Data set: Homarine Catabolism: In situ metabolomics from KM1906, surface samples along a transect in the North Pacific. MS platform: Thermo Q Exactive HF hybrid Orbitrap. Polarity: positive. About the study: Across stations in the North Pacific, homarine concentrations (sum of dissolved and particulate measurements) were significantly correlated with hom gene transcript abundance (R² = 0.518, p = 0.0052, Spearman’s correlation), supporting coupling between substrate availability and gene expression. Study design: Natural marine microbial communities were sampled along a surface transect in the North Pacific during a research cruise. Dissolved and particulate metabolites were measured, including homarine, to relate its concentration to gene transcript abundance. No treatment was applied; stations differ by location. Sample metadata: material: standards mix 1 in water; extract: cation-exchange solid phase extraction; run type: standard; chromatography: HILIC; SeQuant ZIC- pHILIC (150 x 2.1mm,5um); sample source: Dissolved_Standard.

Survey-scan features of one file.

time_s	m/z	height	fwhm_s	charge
712	225.016	2.9e4	20	-
712	253.080	2.8e4	7	-
712	148.112	2.1e4	7	-
712	116.053	1.9e4	6	-
713	290.030	5.9e4	11	-
713	369.135	1.8e4	14	-
713	184.061	1.7e4	5	-
714	346.048	6.6e4	10	-
714	386.069	6.1e4	12	-
714	179.049	5.6e4	9	-
714	637.157	3.9e4	10	-
714	251.124	3.8e4	15	-
714	120.004	2.9e4	13	-
714	409.047	2.9e4	15	-
714	228.105	1.9e4	10	-
715	250.051	4.3e4	21	-
715	259.131	3.0e4	25	-
715	563.102	2.9e4	7	-
715	289.049	2.9e4	11	-
715	198.185	2.6e4	9	-
715	140.143	2.3e4	14	-
715	235.081	2.0e4	8	-
715	356.989	1.9e4	13	-
715	430.032	1.8e4	5	-
715	196.040	1.7e4	9	-
716	306.076	6.4e4	14	-
716	408.051	4.9e4	10	-
716	233.059	3.3e4	15	-
716	659.139	3.3e4	8	-
716	116.002	2.6e4	18	-
716	387.065	2.6e4	5	-
716	316.189	2.0e4	14	-
716	536.166	2.0e4	5	-
716	313.996	2.0e4	9	-
716	140.037	1.7e4	11	-
716	213.278	1.7e4	7	-
717	706.122	2.5e4	6	-
717	728.104	1.9e4	11	-
717	288.290	1.8e4	8	-
717	177.033	3.0e4	18	-
